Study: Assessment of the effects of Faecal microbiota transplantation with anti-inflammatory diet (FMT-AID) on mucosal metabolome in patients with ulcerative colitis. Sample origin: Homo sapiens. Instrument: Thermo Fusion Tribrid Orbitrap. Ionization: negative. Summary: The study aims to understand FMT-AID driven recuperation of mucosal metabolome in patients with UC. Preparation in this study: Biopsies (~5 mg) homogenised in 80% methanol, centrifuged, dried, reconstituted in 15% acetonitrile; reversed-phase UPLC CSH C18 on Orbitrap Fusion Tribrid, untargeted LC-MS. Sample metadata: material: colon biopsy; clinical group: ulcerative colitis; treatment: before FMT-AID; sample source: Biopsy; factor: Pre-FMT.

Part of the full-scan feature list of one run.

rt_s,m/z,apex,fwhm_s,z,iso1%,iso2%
283,440.289,8.8e4,10,1,25,-
283,192.034,8.8e4,21,-,-,-
283,326.125,6.1e4,10,-,-,-
283,293.115,4.6e4,9,-,-,-
283,459.222,3.5e4,9,-,-,-
283,120.067,3.1e4,357,-,-,-
283,183.848,2.4e4,30,-,-,-
283,447.210,2.1e4,21,-,-,-
283,693.323,1.7e4,7,-,-,-
283,436.173,1.6e4,7,-,-,-
284,187.109,2.6e5,14,1,9,-
284,489.232,1.1e5,9,1,21,-
284,353.184,1.0e5,9,-,-,-
284,752.360,9.4e4,9,-,-,-
284,190.018,8.3e4,30,-,-,-
284,447.193,7.1e4,9,-,-,-
284,369.131,3.6e4,7,-,-,-
284,255.097,2.8e4,14,-,-,-
284,91.005,1.9e4,24,-,-,-
284,519.085,1.8e4,36,-,-,-
286,244.029,1.2e5,38,-,-,-
286,271.076,6.0e4,7,-,-,-
286,328.046,1.9e4,40,-,-,-
286,392.158,1.6e4,7,-,-,-
288,809.382,2.6e5,9,1,39,-
288,262.039,1.5e5,9,-,-,-
288,231.135,6.2e4,14,-,-,-
288,515.248,5.4e4,9,-,-,-
288,314.173,3.9e4,10,-,-,-
288,101.941,2.1e4,21,-,-,-
288,331.163,1.7e4,12,-,-,-
290,448.185,4.0e4,9,-,-,-
290,279.135,2.9e4,12,-,-,-
290,302.173,2.5e4,10,-,-,-
290,116.930,1.9e4,23,-,-,-
291,186.904,5.0e4,38,-,-,-
291,293.076,2.6e4,7,-,-,-
291,360.124,2.5e4,9,-,-,-
291,474.214,2.4e4,7,-,-,-
291,235.109,1.8e4,9,-,-,-
291,398.205,1.7e4,9,-,-,-
291,456.556,1.6e4,61,-,-,-
293,586.286,8.0e4,9,-,-,-
293,221.093,6.1e4,10,-,-,-
293,194.067,4.4e4,331,-,-,-
293,444.247,3.4e4,7,-,-,-
293,187.061,2.1e4,9,-,-,-
293,304.152,1.9e4,10,-,-,-
293,403.184,1.6e4,26,-,-,-
295,259.130,1.8e5,12,1,12,-
295,595.143,1.8e5,12,1,19,-
295,531.316,1.5e5,10,1,24,-
295,267.074,9.9e4,7,-,-,-
295,374.158,6.8e4,7,-,-,-
295,334.141,5.2e4,9,-,-,-
295,673.283,4.9e4,7,-,-,-
295,331.092,4.8e4,7,-,-,-
295,360.072,2.9e4,36,-,-,-
295,245.097,2.8e4,16,-,-,-
295,195.811,2.4e4,54,-,-,-
295,401.216,1.9e4,12,-,-,-
295,537.316,1.5e4,9,-,-,-
296,651.301,2.5e5,7,1,31,-
296,281.078,1.1e5,23,1,10,-
296,245.115,8.3e4,10,-,-,-
296,343.163,6.4e4,5,-,-,-
296,300.182,4.1e4,9,-,-,-
296,227.104,4.0e4,9,-,-,-
296,399.273,3.0e4,9,-,-,-
296,696.325,2.0e4,7,-,-,-
296,374.140,1.7e4,7,-,-,-
296,303.060,1.6e4,21,-,-,-
298,345.179,1.5e5,10,1,17,-
298,513.342,1.1e5,9,-,-,-
298,454.232,1.1e5,9,1,17,-
298,236.079,1.1e5,7,-,-,-
298,359.158,2.7e4,10,-,-,-
298,219.078,2.6e4,14,-,-,-
298,391.163,1.5e4,7,-,-,-
300,380.147,6.2e4,7,-,-,-
300,318.110,3.5e4,9,-,-,-
300,530.275,3.1e4,10,-,-,-
300,352.854,2.2e4,147,-,-,-
300,314.136,1.9e4,10,-,-,-
300,163.941,1.9e4,165,-,-,-
300,465.561,1.6e4,71,-,-,-
300,360.178,1.6e4,7,-,-,-
302,473.238,1.5e5,9,1,20,-
302,440.216,1.2e5,10,1,18,-
302,277.120,8.9e4,10,-,-,-
302,412.221,7.9e4,9,-,-,-
302,449.180,4.3e4,9,-,-,-
302,153.019,3.1e4,14,-,-,-
302,430.039,1.9e4,50,-,-,-
302,301.152,1.6e4,12,-,-,-
303,318.029,2.2e5,7,-,-,-
303,708.323,1.7e5,9,1,37,-
303,254.080,1.5e5,7,-,-,-
303,469.243,1.5e5,9,1,20,-
303,88.040,5.5e4,7,-,-,-
303,564.208,4.3e4,7,-,-,-
303,730.305,2.6e4,7,-,-,-
303,612.142,2.4e4,26,-,-,-
303,276.019,1.9e4,26,-,-,-
303,497.311,1.5e4,7,-,-,-
305,387.226,9.3e4,10,1,22,-
305,385.174,5.5e4,7,-,-,-
305,773.382,5.1e4,7,-,-,-
305,525.317,3.8e4,9,-,-,-
305,244.131,3.3e4,16,-,-,-
305,207.088,2.2e4,7,-,-,-
307,234.064,1.6e5,9,-,-,-
307,570.291,9.5e4,9,-,-,-
307,392.147,6.6e4,10,-,-,-
307,765.345,4.9e4,9,-,-,-
307,602.354,3.2e4,14,-,-,-
307,444.119,3.0e4,10,-,-,-
307,297.059,2.3e4,9,-,-,-
307,479.191,2.0e4,10,-,-,-
307,425.205,1.9e4,7,-,-,-
307,625.370,1.8e4,7,-,-,-
307,544.275,1.7e4,23,-,-,-
307,391.901,1.6e4,161,-,-,-
309,611.138,1.0e5,26,-,-,-
309,241.883,3.8e4,149,-,-,-
309,836.382,3.2e4,9,-,-,-
309,314.173,2.4e4,7,-,-,-
309,430.232,2.3e4,12,-,-,-
309,241.892,1.9e4,153,-,-,-
309,198.936,1.9e4,147,-,-,-
309,385.283,1.7e4,10,-,-,-
310,657.323,1.3e5,9,1,27,-
310,288.157,1.2e5,14,1,12,-
310,424.221,9.1e4,9,-,-,-
310,214.049,4.3e4,135,-,-,-
310,318.168,3.7e4,16,-,-,-
310,371.194,3.3e4,12,-,-,-
310,197.902,3.0e4,160,-,-,-
310,274.141,2.0e4,12,-,-,-
310,366.023,1.9e4,66,-,-,-
310,422.169,1.8e4,24,-,-,-
312,727.402,6.5e4,9,1,31,-
312,449.589,2.3e4,31,-,-,-
312,643.380,1.7e4,7,-,-,-
312,277.877,1.6e4,43,-,-,-
312,373.210,1.5e4,9,-,-,-
314,779.360,1.4e5,7,1,37,-
314,251.104,1.4e5,12,1,15,-
314,483.220,8.5e4,9,1,21,-
314,451.209,4.9e4,9,-,-,-
314,162.839,4.4e4,40,-,-,-
314,392.158,4.0e4,12,-,-,-
314,197.808,3.3e4,38,-,-,-
314,597.338,3.2e4,7,-,-,-
314,446.227,3.1e4,10,-,-,-
314,541.264,2.8e4,10,-,-,-
314,562.228,2.7e4,14,-,-,-
314,801.342,2.4e4,7,-,-,-
314,478.228,2.2e4,7,-,-,-
314,513.199,2.2e4,7,-,-,-
314,321.050,2.1e4,66,-,-,-
314,401.205,1.7e4,9,-,-,-
314,222.950,1.6e4,49,-,-,-
314,237.908,1.5e4,168,-,-,-
316,253.120,1.2e5,7,-,-,-
316,269.115,5.4e4,7,-,-,-
316,332.126,4.6e4,9,-,-,-
316,533.259,4.4e4,7,-,-,-
316,850.398,3.4e4,9,-,-,-
316,322.141,3.1e4,16,-,-,-
316,757.398,2.4e4,7,-,-,-
316,332.147,2.3e4,9,-,-,-
316,456.193,1.7e4,9,-,-,-
316,596.128,1.6e4,26,-,-,-
317,475.152,3.6e4,7,-,-,-
317,278.115,3.4e4,10,-,-,-
317,101.941,3.1e4,28,-,-,-
317,828.935,3.1e4,7,-,-,-
317,449.169,2.9e4,7,-,-,-
317,226.996,2.5e4,177,-,-,-
317,449.098,2.5e4,56,-,-,-
317,385.210,2.3e4,16,-,-,-
317,640.104,2.1e4,31,-,-,-
317,361.156,1.8e4,7,-,-,-
317,142.996,1.5e4,125,-,-,-
319,583.275,1.6e5,10,1,23,-
319,414.200,5.3e4,5,-,-,-
319,335.137,4.7e4,21,-,-,-
319,373.174,4.1e4,12,-,-,-
319,318.113,3.3e4,9,-,-,-
319,506.201,3.3e4,10,-,-,-
319,236.930,3.0e4,167,-,-,-
319,154.051,2.8e4,14,-,-,-
319,365.147,2.4e4,23,-,-,-
319,619.250,1.9e4,17,-,-,-
319,298.178,1.7e4,7,-,-,-
319,744.428,1.6e4,7,-,-,-
319,187.861,1.5e4,50,-,-,-
321,221.093,2.6e5,12,1,10,-
321,346.163,7.8e4,12,-,-,-
321,315.168,5.5e4,14,-,-,-
321,257.820,5.0e4,23,-,-,-
321,160.842,4.5e4,43,-,-,-
321,255.822,4.0e4,23,-,-,-
321,219.846,2.6e4,40,-,-,-
321,265.851,2.4e4,40,-,-,-
321,496.327,2.3e4,7,-,-,-
321,217.866,2.1e4,30,-,-,-
321,155.866,1.8e4,50,-,-,-
321,189.077,1.7e4,9,-,-,-
321,560.270,1.6e4,23,-,-,-
321,221.843,1.6e4,45,-,-,-
321,315.834,1.5e4,47,-,-,-
323,337.045,1.0e5,63,-,-,-
323,197.059,3.2e4,68,-,-,-
323,289.081,2.6e4,10,-,-,-
323,149.028,1.9e4,7,-,-,-
323,292.131,1.6e4,12,-,-,-
324,185.043,1.3e5,9,-,-,-
324,199.978,1.2e5,7,-,-,-
324,403.184,7.2e4,9,-,-,-
324,458.227,4.6e4,10,-,-,-
324,645.287,3.1e4,10,-,-,-
326,379.176,1.0e5,10,-,-,-
326,316.152,9.7e4,10,-,-,-
326,176.039,9.3e4,14,-,-,-
326,229.156,6.1e4,12,-,-,-
326,389.205,4.6e4,10,-,-,-
326,245.115,3.9e4,9,-,-,-
326,584.306,3.2e4,9,-,-,-
326,338.137,2.2e4,7,-,-,-
326,359.194,2.1e4,23,-,-,-
326,322.061,2.0e4,43,-,-,-
326,628.369,1.9e4,9,-,-,-
326,469.243,1.7e4,10,-,-,-
326,402.200,1.6e4,24,-,-,-
328,380.175,2.5e5,12,1,18,31
328,339.058,2.2e5,10,1,14,-
328,407.173,1.7e5,7,-,-,-
328,334.170,1.2e5,12,1,20,33
328,406.195,1.2e5,10,1,17,-
328,349.014,1.0e5,9,-,-,-
328,612.349,9.9e4,10,1,23,-
328,333.042,9.6e4,10,-,-,-
328,235.109,6.5e4,12,-,-,-
328,351.014,4.4e4,9,-,-,-
328,552.096,4.2e4,7,-,-,-
328,461.999,4.1e4,9,-,-,-
328,443.994,3.0e4,10,-,-,-
328,343.199,2.9e4,12,-,-,-
328,263.039,2.7e4,7,-,-,-
328,417.001,2.7e4,9,-,-,-
328,401.029,2.4e4,7,-,-,-
328,329.184,2.1e4,19,-,-,-
328,381.173,2.1e4,9,-,-,-
328,332.147,1.9e4,9,-,-,-
328,550.228,1.7e4,7,-,-,-
328,356.183,1.6e4,7,-,-,-
329,429.155,1.5e5,7,-,-,-
329,394.011,1.1e5,9,-,-,-
329,261.042,9.7e4,9,-,-,-
329,393.179,9.6e4,10,1,20,-
329,348.006,9.1e4,10,-,-,-
329,167.033,5.0e4,7,-,-,-
329,287.044,4.6e4,9,-,-,-
329,329.029,3.8e4,7,-,-,-
329,374.141,3.6e4,9,-,-,-
329,407.046,3.5e4,9,-,-,-
329,317.064,3.3e4,7,-,-,-
329,670.307,3.1e4,7,-,-,-
329,323.042,3.0e4,7,-,-,-
329,450.089,2.9e4,16,-,-,-
329,75.009,2.8e4,108,-,-,-
329,390.017,2.1e4,7,-,-,-
329,293.052,1.6e4,7,-,-,-
329,219.078,1.6e4,7,-,-,-
329,395.158,1.6e4,14,-,-,-
329,284.162,1.5e4,7,-,-,-
331,298.141,6.2e4,7,-,-,-
331,258.146,4.7e4,14,-,-,-
331,583.362,4.2e4,7,-,-,-
331,387.189,3.8e4,28,-,-,-
331,265.120,3.6e4,10,-,-,-
331,349.137,3.0e4,7,-,-,-
331,355.200,1.6e4,26,-,-,-
331,308.139,1.6e4,9,-,-,-
333,464.216,1.5e5,10,1,21,-
333,272.162,1.0e5,12,1,12,-
333,602.281,4.9e4,9,-,-,-
333,633.088,4.6e4,78,1,25,-
333,316.040,4.1e4,43,-,-,-
333,366.168,2.6e4,9,-,-,-
333,459.222,1.5e4,24,-,-,-
335,326.048,1.0e5,7,-,-,-
335,513.342,8.3e4,10,1,23,-
335,328.188,4.2e4,12,-,-,-
335,513.269,4.0e4,10,-,-,-
335,304.050,2.8e4,9,-,-,-
335,829.481,2.5e4,7,-,-,-
335,559.275,2.4e4,9,-,-,-
335,381.215,2.3e4,9,-,-,-
335,286.040,1.9e4,26,-,-,-
335,649.083,1.6e4,151,-,-,-
336,291.136,2.7e5,7,-,-,-
336,541.301,2.2e5,10,1,25,-
336,468.320,1.4e5,10,1,26,-
336,277.066,7.9e4,12,-,-,-
336,732.290,6.6e4,7,1,34,-
336,475.199,4.8e4,9,-,-,-
336,489.572,2.8e4,146,-,-,-
336,572.270,2.7e4,10,-,-,-
336,308.126,2.6e4,7,-,-,-
336,205.936,1.9e4,141,-,-,-
336,143.933,1.7e4,144,-,-,-
338,293.115,7.0e4,12,-,-,-
338,400.199,6.4e4,9,1,24,-
338,295.128,6.2e4,17,-,-,-
338,393.143,4.6e4,10,-,-,-
338,351.145,3.6e4,10,-,-,-
338,361.174,2.8e4,12,-,-,-
340,257.985,2.3e5,7,-,-,-
340,230.966,2.1e5,7,-,-,-
340,195.053,1.4e5,5,-,-,-
340,673.081,8.7e4,76,1,22,-
340,378.164,5.1e4,12,-,-,-
340,302.173,3.9e4,12,-,-,-
340,196.885,3.7e4,168,-,-,-
340,699.382,3.3e4,9,-,-,-
340,565.178,2.0e4,7,-,-,-
340,72.344,1.9e4,50,-,-,-
340,291.045,1.7e4,14,-,-,-
340,412.221,1.6e4,24,-,-,-
340,360.142,1.6e4,24,-,-,-
340,576.233,1.5e4,23,-,-,-
340,293.151,1.5e4,19,-,-,-
342,227.104,1.8e5,9,1,11,-
342,190.051,1.6e5,9,-,-,-
342,302.136,9.7e4,7,-,-,-
342,279.099,7.2e4,7,-,-,-
342,366.131,4.9e4,9,-,-,-
342,259.076,4.8e4,12,-,-,-
342,457.587,3.7e4,50,2,37,-
342,374.158,3.5e4,10,-,-,-
342,127.040,3.0e4,7,-,-,-
342,442.232,2.9e4,14,-,-,-
342,261.089,2.1e4,7,-,-,-
342,275.919,1.5e4,146,-,-,-
343,544.228,6.5e4,7,-,-,-
343,388.173,3.3e4,9,-,-,-
343,163.040,2.5e4,7,-,-,-
343,342.089,2.3e4,7,-,-,-
343,176.035,2.1e4,19,-,-,-
343,538.301,2.1e4,17,-,-,-
343,430.232,1.9e4,12,-,-,-
343,144.103,1.7e4,12,-,-,-
343,232.932,1.6e4,277,-,-,-
345,126.905,1.7e5,10,-,-,-
345,249.038,1.1e5,7,-,-,-
345,229.156,7.7e4,14,-,-,-
345,376.067,5.3e4,78,-,-,-
345,157.051,4.2e4,9,-,-,-
345,261.125,4.1e4,10,-,-,-
345,263.114,3.9e4,7,-,-,-
345,427.221,3.6e4,10,-,-,-
345,531.243,2.2e4,7,-,-,-
345,135.045,2.1e4,16,-,-,-
345,143.035,1.8e4,411,-,-,-
345,341.184,1.8e4,43,-,-,-
345,523.217,1.7e4,7,-,-,-
347,428.289,1.2e5,10,1,21,-
347,314.173,5.2e4,10,-,-,-
347,298.178,4.3e4,14,-,-,-
347,360.178,4.2e4,12,-,-,-
347,518.212,3.5e4,9,-,-,-
347,490.232,3.5e4,10,-,-,-
347,526.301,3.4e4,9,-,-,-
347,458.263,2.5e4,9,-,-,-
347,329.184,2.4e4,12,-,-,-
347,515.321,2.4e4,16,-,-,-
347,461.190,2.2e4,17,-,-,-
347,529.264,2.2e4,10,-,-,-
347,99.045,1.6e4,7,-,-,-
349,219.051,7.6e4,21,-,-,-
349,319.098,3.4e4,14,-,-,-
349,431.179,2.1e4,16,-,-,-
349,191.053,1.9e4,16,-,-,-
349,426.023,1.6e4,163,-,-,-
349,349.152,1.6e4,16,-,-,-
350,275.032,2.2e5,10,-,-,-
350,381.117,1.9e5,9,1,13,-
350,289.980,1.6e5,10,-,-,-
350,142.051,1.4e5,14,-,-,-
350,148.044,9.4e4,10,-,-,-
350,284.162,8.9e4,14,1,12,-
350,248.013,7.5e4,10,-,-,-
350,272.977,7.5e4,10,-,-,-
350,318.983,7.3e4,10,-,-,-
350,326.030,5.9e4,10,-,-,-
350,334.978,5.3e4,10,-,-,-
350,192.030,4.7e4,12,-,-,-
